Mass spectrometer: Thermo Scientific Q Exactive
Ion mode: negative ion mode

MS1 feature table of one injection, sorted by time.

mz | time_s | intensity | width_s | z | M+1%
599.958 | 1037 | 4.2e5 | 6 | - | -
120.017 | 1037 | 3.2e5 | 11 | - | -
412.967 | 1037 | 2.5e5 | 18 | - | -
517.452 | 1037 | 2.3e5 | 2 | - | -
227.005 | 1037 | 1.6e5 | 15 | - | -
554.462 | 1037 | 1.2e5 | 7 | - | -
180.931 | 1037 | 3.4e5 | 16 | - | -
121.014 | 1037 | 2.3e5 | 8 | - | -
213.086 | 1037 | 2.2e5 | 4 | - | -
662.909 | 1037 | 2.2e5 | 13 | - | -
756.953 | 1037 | 1.9e5 | 20 | - | -
826.914 | 1037 | 1.7e5 | 7 | - | -
541.966 | 1037 | 1.7e5 | 8 | - | -
493.492 | 1037 | 1.7e5 | 3 | - | -
573.956 | 1038 | 3.8e5 | 12 | - | -
610.936 | 1038 | 3.2e5 | 6 | - | -
569.934 | 1038 | 3.0e5 | 10 | - | -
647.943 | 1038 | 2.5e5 | 16 | - | -
262.876 | 1038 | 2.4e5 | 21 | - | -
522.954 | 1038 | 2.0e5 | 4 | - | -
900.930 | 1038 | 1.7e5 | 8 | - | -
283.961 | 1038 | 1.7e5 | 12 | - | -
741.926 | 1038 | 1.6e5 | 6 | - | -
546.962 | 1038 | 1.5e5 | 8 | - | -
838.956 | 1038 | 1.4e5 | 4 | - | -
651.937 | 1039 | 4.0e5 | 5 | 2 | 50
918.979 | 1039 | 2.7e5 | 10 | - | -
655.959 | 1039 | 2.6e5 | 5 | - | -
614.958 | 1039 | 2.4e5 | 15 | - | -
590.941 | 1039 | 2.1e5 | 5 | - | -
410.003 | 1039 | 2.1e5 | 8 | - | -
541.979 | 1039 | 1.4e5 | 5 | - | -
799.969 | 1039 | 2.1e5 | 18 | - | -
82.003 | 1039 | 2.0e5 | 4 | - | -
643.979 | 1039 | 1.8e5 | 8 | - | -
645.960 | 1039 | 1.8e5 | 8 | - | -
836.977 | 1040 | 4.1e5 | 18 | - | -
566.470 | 1040 | 4.0e5 | 8 | - | -
712.963 | 1040 | 3.8e5 | 15 | - | -
345.219 | 1040 | 3.4e5 | 10 | - | -
